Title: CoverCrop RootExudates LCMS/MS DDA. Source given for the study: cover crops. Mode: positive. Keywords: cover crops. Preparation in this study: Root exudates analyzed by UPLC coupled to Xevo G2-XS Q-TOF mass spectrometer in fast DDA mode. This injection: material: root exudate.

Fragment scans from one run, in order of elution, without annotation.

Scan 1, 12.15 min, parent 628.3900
TALL (30-100%): [133.092, 177.116, 235.095, 295.169, 312.036, 325.703, 364.254, 379.297, 398.763, 402.247, 449.275, 457.305, 503.264, 592.409]

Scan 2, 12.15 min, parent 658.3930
TALL (30-100%): [658.403]
MEDIUM (10-30%): [491.272]
SHORT (0-10%): [133.088, 269.871, 321.047, 560.518, 573.942, 613.634, 628.436, 628.902, 629.420, 631.378, 635.738, 641.486]

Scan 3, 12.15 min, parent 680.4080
TALL (30-100%): [139.922, 159.091, 176.041, 247.161, 450.799, 558.988, 596.278, 596.855, 605.393, 622.250, 650.425, 651.433, 651.945, 652.341]

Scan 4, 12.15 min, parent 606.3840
TALL (30-100%): [102.067, 237.192, 264.855, 333.074, 496.034, 509.762, 523.841]
MEDIUM (10-30%): [421.254, 502.919, 519.751, 522.967, 524.963, 565.354, 574.599]

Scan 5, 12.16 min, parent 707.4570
TALL (30-100%): [177.146, 236.132, 274.177, 289.145, 319.178, 355.072, 357.202, 445.245, 524.312, 531.204, 576.939, 583.380, 650.322, 673.424]

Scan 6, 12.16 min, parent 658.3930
TALL (30-100%): [658.392]
MEDIUM (10-30%): [219.165, 491.279, 628.409]
SHORT (0-10%): [117.097, 284.981, 348.155, 409.195, 429.264, 490.244, 509.095, 612.436, 614.896, 629.416]

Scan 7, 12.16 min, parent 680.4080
TALL (30-100%): [680.416]
MEDIUM (10-30%): [415.248, 651.434]
SHORT (0-10%): [113.064, 177.112, 341.175, 362.918, 370.971, 417.756, 457.248, 477.807, 509.036, 619.301, 620.426]

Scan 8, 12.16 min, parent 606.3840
TALL (30-100%): [169.087, 203.066, 444.153, 446.058]
MEDIUM (10-30%): [125.019, 177.118, 185.080, 479.155, 547.533, 563.327, 588.410, 603.099]

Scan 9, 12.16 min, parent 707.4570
TALL (30-100%): [102.104, 155.009, 225.041, 405.295, 479.313, 540.273, 587.022, 601.284, 611.419, 614.577, 628.912, 664.924, 667.548, 683.433]

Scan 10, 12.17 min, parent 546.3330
TALL (30-100%): [90.975, 98.910, 112.896, 166.090, 234.167, 304.203, 339.224, 401.054, 403.197, 441.252, 443.898, 474.151, 529.476, 532.340]

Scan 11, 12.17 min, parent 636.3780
TALL (30-100%): [161.116, 249.983, 293.144, 352.282, 446.316, 488.593, 494.503, 559.273, 587.710, 606.381, 606.908, 614.389, 614.875, 616.447]

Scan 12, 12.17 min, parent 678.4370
TALL (30-100%): [303.167, 417.332, 544.641, 579.315, 628.411, 650.409, 664.432, 672.029]
MEDIUM (10-30%): [147.024, 236.903, 300.134, 303.076, 539.348, 607.387]

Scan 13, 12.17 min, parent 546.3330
TALL (30-100%): [192.935, 243.103, 291.163, 295.152, 318.205, 355.294, 379.140, 392.282, 401.394, 464.220, 504.975, 506.260, 508.818, 536.610]

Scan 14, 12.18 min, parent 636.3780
TALL (30-100%): [636.383]
MEDIUM (10-30%): [117.098, 607.408]
SHORT (0-10%): [89.059, 186.995, 199.128, 212.252, 234.172, 529.068, 572.368, 606.878, 606.907, 608.663, 608.907]

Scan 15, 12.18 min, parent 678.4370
TALL (30-100%): [89.064, 95.085, 125.131, 156.991, 256.170, 263.242, 277.044, 298.235, 383.147, 461.282, 570.199, 606.368, 650.440, 656.426]

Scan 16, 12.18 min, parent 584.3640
TALL (30-100%): [133.086, 133.094, 222.795, 548.619]

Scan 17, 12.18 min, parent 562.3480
TALL (30-100%): [108.078, 124.006, 195.058, 198.069, 237.154, 237.175, 250.139, 297.175, 308.866, 313.065, 365.236, 395.059, 439.811, 472.159]

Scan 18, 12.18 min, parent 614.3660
TALL (30-100%): [71.082, 102.068, 123.943, 133.085, 179.112, 191.125, 256.232, 407.374, 415.257, 416.272, 459.152, 487.292, 494.512, 584.895]

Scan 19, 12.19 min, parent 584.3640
TALL (30-100%): [584.383]
SHORT (0-10%): [583.384, 583.884, 583.902, 584.574, 584.594]

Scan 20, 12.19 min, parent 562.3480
TALL (30-100%): [109.104, 261.151, 295.259, 345.044, 364.203, 448.213, 490.360, 499.432, 507.125, 508.879, 516.431, 517.297, 526.442, 527.113]

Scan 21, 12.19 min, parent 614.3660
TALL (30-100%): [133.087, 199.127, 245.081, 317.888, 320.256, 410.848, 417.251, 469.390, 477.280, 497.690, 542.428, 584.886, 591.378, 596.358]

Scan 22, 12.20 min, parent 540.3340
TALL (30-100%): [103.045, 133.089, 210.154, 217.127, 221.152, 338.884, 367.218, 416.819, 442.275, 459.816, 467.368]
MEDIUM (10-30%): [166.060, 316.092, 499.360]

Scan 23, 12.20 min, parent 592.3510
TALL (30-100%): [175.133, 210.139, 241.147, 251.090, 253.115, 309.231, 426.246, 426.792, 434.334, 436.971, 494.502, 557.429, 562.364, 574.498]

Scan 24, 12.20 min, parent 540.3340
TALL (30-100%): [89.056, 136.055, 221.138, 233.167, 239.141, 248.157, 360.208, 389.103, 438.260, 442.258, 451.206, 494.334, 498.393, 528.972]

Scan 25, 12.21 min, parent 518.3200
TALL (30-100%): [124.082, 134.093, 192.943, 217.088, 221.109, 225.104, 233.127, 266.255, 279.171, 294.219, 329.834, 336.235, 375.312, 461.329]

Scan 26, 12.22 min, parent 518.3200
TALL (30-100%): [89.057, 127.041, 245.068, 246.116, 253.182, 270.098, 277.020, 305.077, 317.173, 387.290, 420.037, 454.172, 461.306, 478.342]

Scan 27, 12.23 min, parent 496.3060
TALL (30-100%): [71.098, 89.065, 100.075, 107.972, 141.058, 246.105, 273.147, 303.181, 320.144, 361.925, 455.269, 458.323, 459.705, 481.270]

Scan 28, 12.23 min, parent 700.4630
TALL (30-100%): [101.096, 131.068, 152.104, 173.125, 250.070, 328.141, 343.233, 362.205, 518.341, 521.648, 533.326, 573.379, 633.396, 692.879]

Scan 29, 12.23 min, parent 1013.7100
TALL (30-100%): [1013.717]
SHORT (0-10%): [219.138, 474.580, 475.254, 540.340, 602.361, 607.443, 778.523, 874.440, 930.294, 934.344, 936.679, 950.383, 967.809]

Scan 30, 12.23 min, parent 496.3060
TALL (30-100%): [64.982, 80.053, 89.060, 171.099, 177.111, 219.092, 283.180, 284.191, 310.273, 394.122, 432.955, 455.240, 455.269, 461.267]

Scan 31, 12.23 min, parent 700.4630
TALL (30-100%): [700.469]
SHORT (0-10%): [83.085, 229.113, 283.239, 297.817, 379.746, 409.243, 416.213, 417.069, 444.205, 513.322, 540.054, 630.553, 669.521]

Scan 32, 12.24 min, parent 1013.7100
TALL (30-100%): [1013.696]
SHORT (0-10%): [284.242, 426.951, 681.345, 687.848, 742.250, 797.913, 800.822, 860.461, 916.226, 925.606, 967.418, 995.459, 996.630]

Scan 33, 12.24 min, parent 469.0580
TALL (30-100%): [83.087, 133.085, 134.095, 240.157, 259.163, 267.264, 330.183, 345.138, 348.861, 379.120, 381.949, 387.187, 427.221, 451.365]

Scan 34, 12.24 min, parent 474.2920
TALL (30-100%): [177.035, 178.104, 179.056, 207.159, 248.162, 275.081, 301.147, 375.270, 434.257, 446.231, 457.293]
MEDIUM (10-30%): [247.131, 333.222, 447.254]

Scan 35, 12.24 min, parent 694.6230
TALL (30-100%): [694.631]
MEDIUM (10-30%): [309.277, 311.301, 312.318]
SHORT (0-10%): [311.287, 392.363, 463.318, 508.398, 551.923, 555.082, 572.927, 584.893, 630.585, 660.520]

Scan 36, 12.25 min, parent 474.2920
TALL (30-100%): [82.946, 94.037, 177.115, 235.088, 253.219, 254.834, 265.957, 270.984, 273.102, 318.170, 413.109, 433.275, 438.908, 439.354]

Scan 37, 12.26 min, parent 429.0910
TALL (30-100%): [90.967, 125.022, 183.006, 215.016, 241.112, 243.060, 387.276, 388.265, 389.216, 389.286, 396.218, 401.073, 411.368, 422.209]

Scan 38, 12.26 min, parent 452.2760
TALL (30-100%): [116.053, 195.103, 310.996, 411.261, 411.274]
MEDIUM (10-30%): [82.950, 109.103, 133.089, 191.106, 252.160, 309.060, 330.848, 370.996, 371.183]

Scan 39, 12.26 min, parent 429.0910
TALL (30-100%): [88.079, 136.026, 153.084, 155.097, 203.174, 218.055, 245.125, 255.193, 341.026, 347.931, 369.129, 389.267, 389.290]

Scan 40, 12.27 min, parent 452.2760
TALL (30-100%): [89.061, 133.085, 210.038, 301.089, 371.164, 411.268, 452.275]
MEDIUM (10-30%): [57.072, 147.005, 153.133, 205.032, 289.157, 411.286, 444.216]

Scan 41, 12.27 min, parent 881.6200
TALL (30-100%): [881.617]
SHORT (0-10%): [133.097, 225.099, 236.865, 259.244, 321.179, 476.263, 566.980, 610.890, 680.365, 690.615, 793.562, 861.961, 879.360]

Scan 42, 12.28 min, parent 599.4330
TALL (30-100%): [133.085, 133.093, 140.115, 147.102, 196.851, 203.169, 243.110, 305.196, 328.098, 387.253, 418.201, 440.244, 513.250, 560.338]

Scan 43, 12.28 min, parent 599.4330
TALL (30-100%): [190.968, 205.086, 217.087, 221.088, 268.147, 274.117, 274.225, 364.238, 379.930, 472.468, 499.870, 561.373, 563.338, 587.244]

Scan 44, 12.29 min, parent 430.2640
TALL (30-100%): [133.088, 145.105, 389.247, 430.260]
MEDIUM (10-30%): [95.049, 158.968, 248.166, 250.038, 305.017, 315.156, 329.107, 375.787, 389.291, 393.662]

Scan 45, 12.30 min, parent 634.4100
TALL (30-100%): [231.065, 354.198, 357.253, 371.180, 448.934, 487.345, 506.936, 541.310, 551.991, 590.422, 593.448, 601.378, 607.351, 608.289]

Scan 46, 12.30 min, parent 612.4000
TALL (30-100%): [612.408]
SHORT (0-10%): [168.957, 210.157, 237.118, 249.145, 311.292, 355.074, 356.276, 380.332, 408.987, 413.190, 415.176, 570.991, 572.399]

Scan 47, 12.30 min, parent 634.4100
TALL (30-100%): [216.925, 293.244, 345.929, 427.285, 433.322, 505.412, 519.392, 589.425, 631.144]
MEDIUM (10-30%): [101.104, 207.128, 375.180, 530.038, 591.914]

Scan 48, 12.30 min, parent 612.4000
TALL (30-100%): [612.408]
SHORT (0-10%): [133.082, 179.066, 211.106, 246.148, 325.039, 348.917, 349.242, 421.305, 469.394, 485.412, 551.404, 556.290, 567.272]

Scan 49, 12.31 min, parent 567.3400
TALL (30-100%): [118.025, 152.114, 152.995, 155.110, 264.862, 287.154, 303.082, 319.149, 352.163, 363.059, 390.287, 461.898, 521.376, 527.359]

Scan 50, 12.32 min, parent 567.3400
TALL (30-100%): [59.052, 117.093, 119.089, 147.116, 184.975, 214.846, 223.082, 237.141, 259.129, 383.270, 396.275, 399.848, 480.844, 539.174]

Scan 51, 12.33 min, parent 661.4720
TALL (30-100%): [136.065, 206.041, 525.853]
MEDIUM (10-30%): [133.082, 260.123, 400.233, 428.212, 439.273, 493.268, 531.965, 578.977, 581.201, 621.334, 638.838]

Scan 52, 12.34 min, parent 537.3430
TALL (30-100%): [97.102, 217.052, 256.825, 338.992, 363.287, 384.178, 384.200, 414.803, 415.822, 437.336, 491.299, 496.281, 498.356]
MEDIUM (10-30%): [208.176]

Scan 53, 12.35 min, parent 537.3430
TALL (30-100%): [138.099, 166.013, 195.114, 197.083, 199.058, 245.115, 254.022, 260.139, 317.229, 368.929, 411.197, 415.809, 496.268, 496.377]

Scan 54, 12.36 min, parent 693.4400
TALL (30-100%): [117.101, 423.315, 505.365, 523.374, 595.482, 664.747, 674.740, 686.484]
MEDIUM (10-30%): [365.168, 383.077, 385.254, 505.337, 635.415, 648.433]

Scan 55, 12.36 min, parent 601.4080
TALL (30-100%): [117.094, 175.145, 233.175, 266.172, 266.188, 427.261]
MEDIUM (10-30%): [101.097, 115.073, 298.143, 322.826, 389.243, 461.192, 489.346, 540.392]

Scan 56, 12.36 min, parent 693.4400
TALL (30-100%): [303.146, 476.187, 505.349, 594.872, 650.386, 673.302, 691.328]
MEDIUM (10-30%): [362.152, 533.984, 544.403, 545.370, 619.435, 658.403, 669.937]

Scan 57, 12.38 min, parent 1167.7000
TALL (30-100%): [112.111, 373.039, 449.339, 692.861, 759.465, 787.087, 788.310, 888.851, 1083.947, 1126.949, 1131.395, 1151.376]

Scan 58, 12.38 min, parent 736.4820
TALL (30-100%): [184.072, 217.021, 297.989, 315.198, 316.037, 383.201, 508.375, 531.922, 569.845, 621.411, 621.616, 661.435, 673.440, 694.970]

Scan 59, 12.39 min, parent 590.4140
TALL (30-100%): [100.113, 117.049, 217.034, 257.145, 258.139, 273.151, 317.176, 355.142, 512.409, 525.347, 531.397, 532.518, 553.027, 590.406]

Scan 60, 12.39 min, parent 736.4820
TALL (30-100%): [301.144, 371.008, 373.041, 377.234, 459.397, 461.312, 539.237, 580.366, 612.206, 618.433, 633.376, 661.880, 682.503, 691.439]

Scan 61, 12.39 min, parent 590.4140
TALL (30-100%): [59.048, 87.048, 133.084, 152.076, 173.051, 175.142, 311.179, 336.979, 401.274, 416.272, 425.309, 472.243, 534.186, 540.351]

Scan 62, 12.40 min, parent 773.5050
TALL (30-100%): [773.498]
MEDIUM (10-30%): [146.114, 184.078, 432.698, 490.941, 572.331, 588.435, 589.227, 600.966, 618.907, 706.396, 732.521, 758.977]
SHORT (0-10%): [706.375]

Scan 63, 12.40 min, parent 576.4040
TALL (30-100%): [83.088, 97.103, 250.138, 264.161, 284.302, 287.227, 303.258, 310.165, 349.851, 375.185, 456.041, 464.978, 502.457, 517.094]

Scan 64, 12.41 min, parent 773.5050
TALL (30-100%): [773.505]
MEDIUM (10-30%): [738.497]
SHORT (0-10%): [107.967, 240.078, 273.066, 332.209, 474.882, 595.706, 603.409, 683.467, 706.376, 716.217, 755.560, 756.028]

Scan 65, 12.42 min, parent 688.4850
TALL (30-100%): [227.136, 397.223, 415.231, 483.368, 653.462]
MEDIUM (10-30%): [133.096, 227.122, 476.420, 483.388, 484.366, 484.385, 513.393, 654.460, 688.481]

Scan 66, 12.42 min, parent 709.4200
TALL (30-100%): [353.832, 470.767, 602.910, 611.563, 633.407, 658.451, 671.955, 674.551]
MEDIUM (10-30%): [156.106, 233.172, 238.183, 298.232, 453.187, 489.810]

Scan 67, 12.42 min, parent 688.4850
TALL (30-100%): [227.127, 397.222, 397.239, 415.233, 653.468]
MEDIUM (10-30%): [313.277, 327.196, 483.355, 483.377, 483.409, 484.374, 688.484]
SHORT (0-10%): [97.106, 363.087]

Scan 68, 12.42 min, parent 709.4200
TALL (30-100%): [83.053, 99.077, 123.123, 161.115, 259.130, 281.182, 290.133, 580.171, 612.403, 663.536, 664.186, 664.444, 674.522, 691.286]

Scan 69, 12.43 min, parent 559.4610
TALL (30-100%): [250.179]
MEDIUM (10-30%): [251.181]
SHORT (0-10%): [271.249, 275.077, 309.229]

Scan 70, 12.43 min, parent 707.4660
TALL (30-100%): [707.476]
SHORT (0-10%): [114.058, 141.160, 184.897, 337.169, 443.849, 503.696, 540.258, 554.044, 563.435, 658.399, 661.427, 663.458, 698.965]

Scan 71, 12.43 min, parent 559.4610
TALL (30-100%): [250.178]
SHORT (0-10%): [223.101, 251.182, 251.190, 316.208]

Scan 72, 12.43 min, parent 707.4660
TALL (30-100%): [707.466]
MEDIUM (10-30%): [579.427]
SHORT (0-10%): [255.242, 262.118, 414.288, 463.872, 476.982, 649.436, 666.163, 668.000, 669.448, 680.242, 690.933, 691.413]

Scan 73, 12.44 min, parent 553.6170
TALL (30-100%): [105.065, 123.111, 124.938, 154.117, 194.944, 217.075, 225.077, 242.159, 313.285, 335.204, 350.991, 472.966, 507.278, 519.282]

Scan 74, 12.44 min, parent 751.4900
TALL (30-100%): [751.480]
MEDIUM (10-30%): [137.107, 376.912, 383.268, 431.307, 434.286, 451.384, 640.929]
SHORT (0-10%): [418.054, 489.437, 706.440, 710.328, 715.182, 716.733]

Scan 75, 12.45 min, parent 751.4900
TALL (30-100%): [151.048, 233.909, 253.170, 267.154, 303.138, 357.201, 375.255, 435.157, 445.222, 495.963, 659.806, 670.950, 710.413, 715.503]

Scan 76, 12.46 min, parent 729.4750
TALL (30-100%): [221.968, 234.859, 299.153, 317.130, 368.817, 416.053, 422.323, 443.869, 460.532, 475.289, 584.328, 655.275, 688.222, 694.427]

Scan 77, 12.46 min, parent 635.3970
TALL (30-100%): [184.073, 219.063, 271.168, 303.981, 311.190, 318.256, 342.136, 391.954, 434.192, 467.121, 513.820, 523.561, 595.380, 617.070]

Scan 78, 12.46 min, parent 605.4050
TALL (30-100%): [91.041, 125.095, 136.081, 252.174, 260.829, 263.027, 265.216, 292.980, 344.150, 350.245, 357.211, 406.297, 517.353, 569.320]

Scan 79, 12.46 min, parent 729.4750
TALL (30-100%): [729.473]
MEDIUM (10-30%): [447.066, 597.701]
SHORT (0-10%): [179.034, 287.253, 299.967, 368.716, 406.322, 562.286, 564.500, 580.023, 646.990, 664.823, 692.422]

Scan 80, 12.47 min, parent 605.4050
TALL (30-100%): [605.410]
SHORT (0-10%): [144.071, 181.091, 184.068, 208.051, 261.225, 349.221, 417.215, 438.258, 452.726, 494.234, 520.318, 569.345, 603.411]

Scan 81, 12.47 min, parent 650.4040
TALL (30-100%): [264.060, 311.293, 335.937, 392.225, 477.277, 531.334, 603.392, 610.352, 620.388]
MEDIUM (10-30%): [143.090, 179.093, 387.207, 423.272, 564.791]

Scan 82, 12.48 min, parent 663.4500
TALL (30-100%): [663.447]
SHORT (0-10%): [117.093, 135.122, 238.186, 283.263, 309.284, 422.515, 603.441, 619.483, 631.564, 642.398, 646.005, 647.428, 654.383]

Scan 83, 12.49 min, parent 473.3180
TALL (30-100%): [331.217, 412.302, 427.329, 433.244, 473.316]
MEDIUM (10-30%): [160.932, 188.106, 204.064, 301.167, 345.064, 367.263, 415.048, 427.361, 446.263]

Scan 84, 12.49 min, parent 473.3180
TALL (30-100%): [120.992, 162.004, 432.342, 473.316]
MEDIUM (10-30%): [201.207, 260.886, 287.194, 316.165, 326.969, 368.306, 373.078, 377.201, 391.272, 410.403]

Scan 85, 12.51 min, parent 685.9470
TALL (30-100%): [685.952]
MEDIUM (10-30%): [291.182]
SHORT (0-10%): [140.043, 219.100, 254.825, 329.120, 357.066, 431.275, 518.065, 555.330, 577.449, 589.418, 604.933, 626.411]

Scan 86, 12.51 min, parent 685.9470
TALL (30-100%): [175.125, 263.197, 298.283, 383.056, 385.016, 441.315, 496.778, 512.361, 571.480, 587.409, 597.224, 607.179, 639.229, 667.394]

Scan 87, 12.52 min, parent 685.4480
TALL (30-100%): [685.438]
MEDIUM (10-30%): [167.079, 259.129, 275.164, 398.122, 418.948, 485.212, 490.130, 499.314, 500.236, 533.092, 601.362, 628.396, 645.042]

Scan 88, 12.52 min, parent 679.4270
TALL (30-100%): [127.035, 176.128, 219.059, 235.087, 279.287, 281.132, 293.173, 427.396, 481.354, 489.315, 539.285, 559.905, 596.957, 642.492]

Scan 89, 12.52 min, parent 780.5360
TALL (30-100%): [721.488, 780.537]
MEDIUM (10-30%): [463.015, 496.349, 615.352, 721.451]
SHORT (0-10%): [177.118, 250.951, 384.891, 410.797, 598.516, 646.361, 753.980, 762.373]

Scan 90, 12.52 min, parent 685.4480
TALL (30-100%): [179.063, 203.042, 255.230, 367.188, 395.092, 409.202, 549.425, 571.280, 607.300, 617.985, 618.350, 626.519, 640.418, 668.687]

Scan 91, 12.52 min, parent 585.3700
TALL (30-100%): [170.195, 261.163, 585.372]
MEDIUM (10-30%): [133.087, 134.059, 156.076, 198.867, 228.072, 235.051, 294.186, 402.195, 413.351, 438.898, 545.385]
